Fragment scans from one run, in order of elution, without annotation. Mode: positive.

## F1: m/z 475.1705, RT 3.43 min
107.0816 7
119.0495 6
135.9492 11
164.8768 10
199.1073 7
209.1030 6
211.0851 8
218.9470 6
225.0650 8
225.0981 6
251.9340 6
256.0905 7
256.1189 9
269.1337 6
271.1422 16
279.0347 8
286.0645 6
299.0137 8
299.1388 100
300.1426 23
306.1164 6
307.6904 7
314.2239 7
339.2211 9
343.2022 6
346.9742 6
348.1370 7
353.2109 8
370.8776 8
391.1455 9
392.6577 8
418.8128 6
418.9975 8
437.9729 8
453.1961 6
473.1456 6

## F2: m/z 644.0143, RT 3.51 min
133.0861 8
137.1357 8
154.9813 9
175.0354 8
194.1224 7
217.9060 10
259.0872 7
264.8241 7
305.1370 9
330.1156 10
331.1917 10
343.9411 9
353.1973 8
362.1322 8
362.8770 8
393.0540 10
420.0504 7
496.0635 9
500.0838 9
502.1004 13
524.4036 9
531.8929 9
532.2816 9
557.0528 10
558.4585 8
566.1536 9
583.9560 10
586.4944 8
596.7231 9
597.3377 11
601.9096 15
603.4709 8
606.0259 8
641.0549 8
642.2950 8
644.0129 100

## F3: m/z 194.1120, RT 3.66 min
85.0264 35
128.9891 30
135.0456 100
136.0448 18
136.9376 26
161.0153 30
170.9704 32
172.9802 27
184.0237 27

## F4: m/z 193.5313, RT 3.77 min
84.0151 22
135.0464 32
136.0493 30
140.0112 33
147.0435 37
170.9799 45
177.0146 23
182.0213 45
184.9514 17
188.9195 34
191.0348 100

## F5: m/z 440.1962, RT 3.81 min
105.0437 6
140.0683 5
145.0299 48
177.0180 6
177.0562 100
177.9157 5
178.0594 25
200.9991 5
201.0515 5
208.0588 5
220.0487 6
235.0805 6
237.0875 7
248.9129 6
263.0688 7
264.0743 7
265.1498 17
292.1670 8
294.0685 8
296.0963 7
300.8786 5
323.0892 7
332.2164 7
333.9046 6
337.2086 6
341.3132 7
389.9864 6
395.0114 7
402.4474 5
405.0931 6
409.1920 6
411.0280 7
415.4773 7
422.1687 6
423.1787 7
437.1851 6

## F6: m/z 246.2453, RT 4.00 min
106.0863 3
107.0907 3
109.0181 2
125.0310 4
136.9244 3
165.0974 3
187.1400 3
202.1238 3
204.0672 2
218.0698 2
227.0041 3
227.0572 2
228.2361 10
229.0954 2
246.2441 100

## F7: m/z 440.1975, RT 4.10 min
120.0180 4
123.0415 5
137.0016 5
140.0552 4
145.0286 11
149.0600 11
163.1490 4
175.1510 4
177.0562 100
178.0566 17
194.0744 4
194.9337 5
201.0582 10
250.0960 7
254.2290 6
265.0569 6
265.1615 4
267.1172 6
275.0435 5
284.1030 4
291.1404 6
292.0761 8
300.1878 6
307.0453 5
307.0898 6
308.0651 6
318.9214 5
325.1013 13
326.1117 6
336.0338 8
369.0477 6
391.7755 4
402.0594 5
419.7327 4
422.1441 5
433.6898 4

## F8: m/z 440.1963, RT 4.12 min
89.8880 4
106.1256 4
113.0945 3
117.0340 5
128.9934 3
145.0271 9
145.0533 3
149.0594 7
175.0338 3
177.0550 100
178.0572 10
178.9994 3
202.0491 3
203.1792 3
211.0760 3
221.0595 4
239.0655 4
250.9757 3
255.1164 4
263.1617 3
274.1318 3
284.1153 3
293.0759 3
298.9012 3
308.0675 6
327.1646 4
350.3065 3
351.0802 3
352.0691 3
391.0537 10
395.1583 4
414.9805 3
415.8999 4
422.1592 4
427.2566 5
430.7121 3

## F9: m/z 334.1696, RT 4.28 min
81.0729 29
128.9926 40
136.9224 36
171.1199 29
186.9089 26
216.9619 58
219.1421 27
228.1471 26
231.0725 29
237.0352 30
237.1208 28
237.1531 83
245.1386 33
246.1602 24
255.1534 96
255.1783 51
265.0735 34
265.1688 56
272.0110 47
276.9749 34
279.1669 27
285.0627 31
288.0153 43
289.9314 26
292.2356 26
293.1941 31
294.9540 27
297.1461 39
300.8750 27
310.3765 29
314.2055 31
314.2648 37
316.1656 36
319.9124 27
325.1624 100
325.2726 34

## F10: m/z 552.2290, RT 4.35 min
89.0389 7
97.0653 7
127.0666 7
177.0502 13
187.1494 7
199.9417 7
248.9105 7
250.0833 9
252.2344 10
321.2611 8
322.2585 12
339.1419 7
361.0531 7
373.2391 8
395.2283 13
396.2249 8
413.2369 32
424.2128 7
431.2451 20
434.0048 7
435.3099 14
436.8431 8
453.3297 8
454.2899 8
479.1073 8
493.1878 15
503.1528 8
508.8931 8
511.2032 23
512.2141 11
527.9709 7
529.2117 100
530.2117 31
531.0968 10
531.2197 7
533.7269 7

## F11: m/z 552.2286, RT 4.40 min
107.0870 6
147.1217 10
177.0601 8
189.0525 8
201.1648 6
211.0313 7
255.1015 7
265.1336 8
281.1016 6
308.0785 7
395.2261 30
411.2169 7
413.2364 36
415.2461 8
431.2467 14
449.2116 10
455.3225 7
470.0795 7
477.5488 7
481.4950 6
486.9559 8
493.1920 25
511.2057 47
512.2053 12
512.2633 8
524.8586 8
526.9868 7
529.1657 13
529.2164 100
530.2175 54
531.2175 23
532.2357 7
532.2967 8
536.1628 7
545.6224 7
549.2234 9

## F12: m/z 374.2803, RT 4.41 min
78.0055 5
119.0831 6
135.1193 8
143.0801 9
147.1172 33
149.0622 9
149.1316 11
153.0919 5
157.1038 7
159.1147 33
175.1483 7
182.0769 7
183.1381 6
187.1131 10
193.1340 9
197.1297 9
205.1242 6
237.1696 7
238.0414 6
259.1729 7
261.1848 6
268.2146 6
294.9887 6
298.9908 7
309.2334 8
310.9317 7
311.3242 7
314.0868 6
318.9106 7
331.2260 7
340.1530 6
344.7612 12
355.2626 100
356.2622 16
357.2042 6
372.7288 6

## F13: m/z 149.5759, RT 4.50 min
93.0317 81
104.0103 72
105.0446 72
131.0918 100
132.0055 50
144.9865 64

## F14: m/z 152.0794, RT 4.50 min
90.0353 28
108.0403 26
108.0666 24
110.0366 35
114.0424 48
120.0574 41
123.0419 34
123.0630 30
127.0667 41
129.0600 36
138.0684 100
146.0310 40
149.0321 28
150.0734 88

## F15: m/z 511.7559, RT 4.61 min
109.1027 2
119.0841 4
124.9933 3
159.1208 3
161.1357 3
170.9989 4
171.1056 3
177.1655 3
185.0145 4
201.0134 2
201.1661 3
203.0227 5
219.0192 5
237.0275 3
243.2097 2
245.0318 2
279.0393 11
280.0664 6
293.0176 3
335.0212 2
347.0686 2
353.0421 3
425.0975 9
426.1057 3
481.0875 15
482.0883 4
491.2448 6
491.7420 5
491.9707 2
492.2499 3
500.1912 3
500.2474 100
500.7469 47
501.2508 27
501.7563 4
511.7588 8

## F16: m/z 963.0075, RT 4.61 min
137.0227 9
149.1322 10
185.0420 9
280.0665 10
299.0780 13
331.1021 62
332.1160 8
337.1255 8
391.1322 9
415.1223 10
424.3589 8
427.1268 11
445.1324 54
489.1161 10
491.1525 9
491.2411 23
500.2484 12
505.1030 13
507.1336 100
508.1383 18
509.1424 10
517.8108 8
523.0843 11
525.1414 17
533.3672 12
596.3060 9
603.3761 9
632.2144 9
645.3850 8
733.3171 8
750.7673 8
851.2728 8
853.4124 9
854.4478 10
889.4915 10
963.0034 60

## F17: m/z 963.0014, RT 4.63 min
135.1171 10
177.0584 12
185.0438 9
266.1233 11
299.0742 16
300.0947 10
331.0998 25
332.0326 8
337.0253 10
342.3034 11
379.0855 10
395.0357 8
402.1072 9
415.1177 15
423.3578 8
445.1326 54
481.1045 17
507.1310 100
508.1183 16
525.1525 9
534.2911 8
540.7603 12
575.5219 8
599.4349 8
631.3552 8
671.6923 8
700.1004 9
723.8077 8
764.3741 8
769.8006 12
797.9995 15
851.5483 10
854.8885 10
868.9628 8
893.7642 8
963.0077 16

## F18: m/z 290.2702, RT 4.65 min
83.0857 7
85.0984 7
88.0768 6
90.9775 8
118.1220 4
122.0820 4
134.0867 7
140.0663 11
153.1299 4
181.0185 7
212.9884 7
214.9113 7
223.0298 6
242.2508 5
243.2574 7
254.1426 14
262.8714 4
263.1914 8
269.1370 5
272.2389 6
274.0312 9
278.9961 6
280.9504 5
285.9977 7
290.2719 100

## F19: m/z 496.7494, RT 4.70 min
83.0509 4
85.0242 7
109.1026 5
129.0586 7
171.0004 6
185.0173 5
189.0089 13
192.0343 5
199.1508 6
231.0155 5
249.0291 8
265.0533 7
289.2546 4
291.0472 4
303.0375 5
305.0187 18
323.0249 8
339.0269 4
342.0584 5
357.2817 6
394.8753 4
403.0881 4
403.3817 5
413.0966 5
423.3565 6
451.0796 28
452.0727 6
453.0881 5
476.2374 14
476.7292 6
485.2420 100
485.7432 72
486.1021 4
486.2418 29
487.2339 6
488.2482 5

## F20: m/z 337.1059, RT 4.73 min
183.0496 3
208.0487 2
214.0852 2
214.8797 3
216.8834 3
236.0938 2
253.1411 3
260.9788 3
264.2404 2
268.9293 3
270.0023 2
273.0134 2
277.1759 3
283.1669 2
286.9371 2
302.9985 3
303.6784 3
304.1137 2
305.7390 3
311.1748 2
314.0891 2
315.1897 3
326.8954 3
330.9202 2
335.1992 2
337.1060 100

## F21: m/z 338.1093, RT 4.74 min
135.0427 11
161.1320 10
177.0885 11
186.0059 10
227.9296 9
233.0448 21
246.9033 11
256.9221 10
268.0822 13
284.0045 16
291.1613 17
292.8791 13
293.2406 15
302.9048 12
316.1252 12
321.0677 9
331.2002 10
334.9258 10
338.1049 100

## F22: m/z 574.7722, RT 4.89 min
95.0839 4
119.0856 4
123.1149 5
127.0417 6
145.0492 4
149.1312 5
158.9987 8
159.1136 4
161.1325 4
185.0123 8
201.0099 5
203.0229 4
203.1806 5
213.0102 4
217.1965 4
219.0202 5
237.0217 5
261.0302 12
275.0477 4
279.0409 22
291.0448 6
293.0171 4
425.0937 7
481.0865 59
482.0933 7
483.0894 4
499.1057 6
505.2750 5
554.2766 6
554.5132 4
554.7592 6
557.9617 4
559.1352 5
563.2615 100
563.7658 59
564.2629 27

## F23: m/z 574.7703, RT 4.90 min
95.0852 3
96.0903 4
109.0979 4
127.0388 6
133.1032 7
135.1186 4
143.0013 5
149.1316 3
173.1339 4
187.1498 4
203.0221 8
203.1798 3
207.0269 3
215.1766 3
219.0210 8
261.0251 3
279.0392 18
297.0562 3
303.0426 3
363.0558 3
383.0879 5
425.1000 12
481.0299 3
481.0891 33
482.0923 7
483.0937 3
554.2596 10
554.5023 7
563.2640 100
563.3240 3
563.7667 70
564.2688 26
564.7665 7
565.2610 4
566.2780 4
574.7710 3

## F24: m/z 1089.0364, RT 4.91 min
85.0270 8
99.0434 9
147.0646 11
170.9917 8
185.0445 9
189.0152 7
199.0221 9
269.2271 12
281.0741 14
299.0769 8
310.0356 7
331.0985 40
343.0595 8
349.1026 7
369.9010 7
379.0862 10
391.1136 7
395.0477 7
417.1241 7
423.3628 18
445.1329 25
481.0733 13
505.0695 6
507.1337 100
508.1379 16
525.1507 9
541.1036 7
549.4144 6
599.4036 9
826.8868 8
835.4494 8
945.5166 10
963.4786 10
1015.5099 6
1026.0242 6
1089.0420 20

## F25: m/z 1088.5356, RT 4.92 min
127.0327 11
141.0185 10
147.0681 10
177.1641 14
204.1583 9
251.0044 9
254.1548 10
331.0991 31
379.0770 11
423.3642 11
427.1274 24
445.1297 45
446.1334 12
463.1378 11
479.0696 12
481.0960 10
489.1211 10
491.7381 9
507.1357 100
508.1535 30
525.1519 19
544.5795 11
613.3601 9
656.5982 10
749.0894 10
856.0817 10
887.0848 12
893.1790 11
950.4072 11
969.7733 9
990.7327 9
1006.8740 9
1017.0095 19
1017.5408 14
1026.1195 9
1088.5417 14

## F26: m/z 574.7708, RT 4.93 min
119.0847 9
123.1196 5
127.0379 12
135.1152 9
145.0470 5
145.1089 5
147.1189 5
177.1626 5
182.9933 8
189.1718 5
194.9927 10
196.9125 6
206.0386 5
219.0187 6
241.1923 5
261.0261 14
267.1337 5
279.0459 5
311.0322 6
313.2746 6
348.4101 5
389.1646 5
425.0938 15
481.0783 10
482.0844 5
499.0894 5
554.2569 22
554.4310 5
561.3434 5
563.2607 100
563.7675 67
564.2596 27
564.7717 7
565.2802 12
572.2597 6
574.7645 11

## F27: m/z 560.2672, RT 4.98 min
85.0315 4
119.0892 5
127.0416 26
135.1212 6
145.0524 7
157.0985 4
161.1326 6
162.1385 6
165.1250 4
182.9991 6
185.0088 7
229.1596 5
231.0157 5
249.0285 12
267.0389 11
297.0500 4
303.0421 6
305.0117 11
323.0264 7
365.0205 5
379.1144 4
423.3622 5
451.0707 38
469.0891 5
471.0116 5
510.0880 5
539.2437 11
539.7527 13
544.2621 4
548.2573 100
548.5179 4
548.7141 9
548.7603 55
549.2604 33
550.2625 8
557.0464 5

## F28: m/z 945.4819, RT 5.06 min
147.0548 9
182.9420 9
199.0200 7
279.0416 6
281.0761 7
305.1291 8
314.9099 8
327.1589 7
344.0436 6
352.9221 8
379.0854 7
418.0295 6
444.9632 7
449.9541 7
478.9853 6
484.4690 8
502.2805 6
533.8674 9
554.6859 10
558.4372 7
560.7780 9
570.5037 6
573.9816 7
607.4070 6
676.9985 6
689.1297 6
751.4683 6
756.9628 8
792.4208 7
827.0367 9
836.3893 7
902.1074 7
910.3911 7
930.2213 9
941.2431 8
945.4783 100

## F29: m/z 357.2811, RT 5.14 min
85.0267 32
99.9878 8
121.1002 20
133.1051 8
137.0979 8
137.1321 11
149.1138 9
161.1347 15
163.0743 8
163.1112 9
163.1495 18
167.1039 10
175.1554 33
190.1280 9
194.0254 10
197.9445 10
202.1677 14
215.1765 13
217.1947 17
229.2009 15
239.8613 9
242.0458 9
247.1645 12
275.2070 14
276.2148 12
287.9474 9
299.2233 8
303.0843 9
327.9835 9
333.8522 9
333.9735 11
337.0760 14
340.2764 14
341.2541 11
355.2509 10
357.2765 100

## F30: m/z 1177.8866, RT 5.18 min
175.1484 2
181.1236 2
189.1617 2
195.1389 1
201.1638 2
221.1533 2
247.1694 2
257.2309 2
275.1997 1
339.2723 4
357.2802 100
358.2827 29
359.2872 4
375.2926 10
376.2950 3
393.2991 1
749.5737 2
767.5828 1
785.5942 28
786.5966 16
787.6019 5
788.6070 1

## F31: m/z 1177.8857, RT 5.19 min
161.1339 2
175.1475 1
189.1644 2
203.1807 2
217.1940 2
229.1927 3
231.2102 1
247.1685 3
259.2074 1
261.1856 2
275.1987 2
321.2550 2
339.2688 5
340.2689 1
357.2810 100
358.2845 27
359.2924 4
360.2940 1
375.2896 13
377.3111 2
393.3028 1
415.2861 1
449.2746 1
541.8810 1
713.5363 1
749.5882 1
750.5707 1
767.5843 1
785.5909 37
786.5263 1
786.5985 20
787.6019 5
950.4177 1
1000.6901 1
1049.8750 1

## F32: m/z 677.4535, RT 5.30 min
130.0910 43
154.0138 70
201.0529 41
208.8509 59
249.0453 41
277.0272 59
283.9536 50
285.9241 55
299.1427 52
327.0457 73
336.9193 52
338.0652 43
349.1013 100
389.2812 55
407.2751 84
437.1985 55
448.0192 48
454.2121 57
463.0044 41
493.0066 48
500.0064 50
520.2203 57
521.3105 55
525.0679 61
531.1645 55
537.4990 61
538.1476 59
538.4832 41
538.5480 52
546.3415 57
605.7558 52
614.0665 64
667.8776 55
671.0240 61
674.4058 52
674.8034 43

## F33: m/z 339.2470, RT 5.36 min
83.0856 4
144.1022 5
155.0183 4
175.0853 4
183.1220 5
207.7820 7
213.0320 4
233.0810 7
247.9542 5
249.9508 7
263.8775 3
264.8994 4
265.0628 5
271.9680 3
282.1743 5
283.9457 4
285.9678 7
293.9544 3
299.1478 5
313.1933 3
317.0700 5
322.2867 3
336.1206 4
337.1066 100
337.1500 5
337.2323 3
339.2482 10

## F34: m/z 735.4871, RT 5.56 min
171.0980 8
185.0922 5
191.0789 6
202.9270 6
240.0208 5
248.9713 5
298.9754 7
306.2774 5
323.1967 7
339.0351 8
345.1428 8
365.9550 6
366.1316 5
376.1436 7
404.4981 9
415.0725 5
416.1306 6
423.1987 5
475.5175 5
490.5519 6
514.6017 8
521.1210 5
558.8035 5
584.6685 6
616.1726 5
640.0493 5
642.5144 12
653.9157 5
675.2701 6
692.4832 5
704.5700 8
708.3401 5
710.4300 8
716.4118 7
719.4193 7
735.4916 100

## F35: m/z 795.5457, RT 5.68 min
115.0725 1
179.1292 2
184.0771 2
190.0626 1
271.1570 1
308.0155 2
308.3023 2
337.1057 1
350.0261 1
359.2533 1
371.1913 2
390.2270 2
399.0207 2
404.1667 1
465.9102 2
482.9450 2
506.3020 1
536.2933 2
538.5206 3
550.0696 2
616.2274 2
651.8331 2
666.7144 2
681.2631 2
686.9998 1
691.2669 2
738.4092 2
766.1655 2
790.7017 2
791.5878 2
792.5145 1
792.6649 1
792.9958 2
793.4361 1
793.9749 2
795.5461 100

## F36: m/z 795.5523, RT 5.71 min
89.9706 4
117.0938 4
123.0435 3
173.0468 4
184.0524 5
188.9110 4
196.0938 3
270.1661 3
275.0241 3
300.1318 3
302.3010 5
322.1853 4
340.1612 5
386.1389 3
388.1283 4
407.1194 3
439.3538 4
485.0177 4
498.9365 3
503.3216 3
508.2263 4
538.5289 3
566.7830 3
597.0264 4
603.3922 3
610.9990 4
639.0706 4
649.6340 3
671.4380 3
714.3951 3
719.3925 4
719.7349 4
732.4506 5
750.1435 4
787.9941 3
795.5427 100

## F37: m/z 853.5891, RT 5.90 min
84.9556 3
146.9650 4
174.0919 4
184.0759 12
188.1074 5
225.0207 3
242.0218 5
289.1227 5
317.0686 7
359.8852 3
379.0216 4
391.0582 5
400.0454 3
428.8575 3
429.2841 3
436.2595 4
450.2381 4
479.0125 3
482.0271 5
485.2566 3
487.2906 4
495.2325 6
562.3771 3
610.8268 4
677.1462 6
677.2529 3
695.0825 3
724.8887 3
762.7923 3
780.0967 5
788.0688 3
805.8593 3
831.0222 3
833.6653 5
852.0383 4
853.5909 100

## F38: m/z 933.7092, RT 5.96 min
225.0829 2
243.0915 3
261.1029 7
319.1956 7
320.1992 2
337.1384 2
337.2068 50
338.2114 7
339.2094 2
341.1993 2
343.2236 9
355.2178 95
356.2208 19
357.2207 2
358.2136 1
359.1767 1
360.2177 1
373.2294 11
374.2271 2
378.2347 1
635.4587 100
636.4614 43
637.4621 14
638.4720 1
639.4473 2

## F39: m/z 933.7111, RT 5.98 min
174.0515 4
225.0991 3
243.0918 3
261.1000 15
262.1042 3
314.2801 3
319.2010 14
334.8470 3
337.2054 40
338.2093 12
354.2321 3
355.2173 78
356.2278 11
357.2210 9
358.2354 4
369.2017 3
371.8860 3
373.2267 10
390.9573 3
404.9471 3
442.7302 3
474.1516 3
498.0122 4
510.3301 3
584.7301 3
635.3654 3
635.4550 100
636.4616 40
637.4765 11
639.3212 3
640.4512 3
686.3590 3
722.0266 3
785.3998 4
858.2325 3
910.4514 3

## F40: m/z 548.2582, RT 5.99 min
120.0809 24
153.0577 5
153.1272 47
154.1297 10
186.0416 10
188.8673 5
221.0130 8
229.9404 5
232.0433 34
233.0419 8
249.0202 9
249.0729 100
250.0760 6
269.0566 5
272.2046 78
273.2076 7
276.0633 6
292.1453 6
300.2001 68
301.1968 14
302.2032 7
321.0429 6
323.2567 5
336.0644 5
373.2234 5
415.1746 6
479.2271 7
492.0772 6
494.0144 8
496.9821 6
497.0408 10
505.0809 5
513.2365 5
527.3013 5
530.2350 7
548.2542 6

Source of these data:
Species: Homo sapiens
MS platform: impact
Run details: extract: ethanol-water (9:1); clinical group: healthy; material: feces; method: C18 reverse phase, ESI positive, Maxis Impact HD; time: day 12
Data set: Malawi Legume Study
